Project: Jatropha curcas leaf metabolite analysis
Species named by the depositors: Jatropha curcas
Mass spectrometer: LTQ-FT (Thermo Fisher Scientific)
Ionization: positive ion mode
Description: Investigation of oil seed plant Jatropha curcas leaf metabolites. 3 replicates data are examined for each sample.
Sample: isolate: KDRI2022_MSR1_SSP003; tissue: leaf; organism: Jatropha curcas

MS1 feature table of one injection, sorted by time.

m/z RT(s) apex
810.418 125 2.3e4
609.283 302 9.5e5
810.421 302 3.2e5
1123.690 302 1.6e5
304.642 302 6.9e4
810.377 302 4.4e4
829.399 302 4.3e4
607.269 302 4.1e4
1101.704 302 3.4e4
821.411 302 3.1e4
1123.658 302 2.7e4
814.989 307 3.5e4
308.001 307 3.4e4
309.998 307 3.0e4
235.181 314 3.0e4
235.180 320 3.9e4
1124.683 320 2.6e4
309.998 320 2.6e4
376.038 321 6.6e4
271.188 321 2.9e4
287.162 329 4.9e4
662.733 329 3.5e4
578.772 329 2.6e4
494.810 329 2.3e4
342.861 329 2.1e4
510.784 330 5.6e4
274.873 330 5.1e4
594.745 330 3.5e4
746.695 330 2.4e4
426.823 330 2.4e4
914.618 330 2.4e4
830.657 330 2.3e4
374.809 332 7.8e4
526.758 332 7.7e4
1139.654 332 7.1e4
610.719 332 7.0e4
442.797 332 7.0e4
290.847 332 6.8e4
694.681 332 6.3e4
358.835 332 5.9e4
